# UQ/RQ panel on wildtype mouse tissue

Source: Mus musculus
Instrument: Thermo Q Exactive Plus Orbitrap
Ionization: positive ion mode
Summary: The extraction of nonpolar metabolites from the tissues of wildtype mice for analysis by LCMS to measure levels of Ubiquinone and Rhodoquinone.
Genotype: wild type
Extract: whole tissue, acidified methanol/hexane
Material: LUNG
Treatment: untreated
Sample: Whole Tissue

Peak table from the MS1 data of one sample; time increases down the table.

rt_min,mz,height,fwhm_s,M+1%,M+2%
4.48,795.695,2.0e4,6,-,-
4.48,621.546,1.7e4,2,-,-
4.49,856.652,4.5e4,6,-,-
4.49,708.637,3.7e4,10,39,87
4.49,852.721,3.4e4,5,-,-
4.49,928.721,3.3e4,25,-,-
4.49,825.687,3.2e4,6,-,-
4.49,611.624,3.2e4,4,-,-
4.49,649.425,3.1e4,4,-,-
4.49,696.627,3.1e4,5,-,-
4.49,951.683,3.0e4,9,-,-
4.49,875.625,2.8e4,7,-,-
4.49,637.582,2.6e4,5,-,-
4.49,954.795,2.6e4,6,-,-
4.49,646.542,1.6e4,6,-,-
4.49,906.755,1.5e4,3,-,-
4.50,875.779,3.8e4,4,-,-
4.50,712.458,3.4e4,2,-,-
4.50,820.712,2.9e4,6,-,-
4.50,682.619,2.9e4,9,-,-
4.50,825.669,2.8e4,7,-,-
4.50,782.672,2.8e4,6,-,-
4.50,725.544,2.5e4,2,-,-
4.50,975.739,2.1e4,9,-,-
4.50,980.788,2.1e4,4,-,-
4.51,815.666,4.5e4,6,-,-
4.51,829.635,4.5e4,4,-,-
4.51,671.461,4.4e4,5,-,-
4.51,793.539,4.2e4,6,-,-
4.51,683.542,4.2e4,4,-,-
4.51,942.720,4.2e4,5,-,-
4.51,931.679,3.9e4,6,-,-
4.51,800.656,3.9e4,2,-,-
4.51,774.590,3.8e4,6,-,-
4.51,695.445,3.7e4,6,-,-
4.51,735.515,3.3e4,7,-,-
4.51,859.687,3.3e4,7,-,-
4.51,675.502,3.2e4,13,-,-
4.51,718.541,3.2e4,6,-,-
4.51,795.550,3.2e4,3,-,-
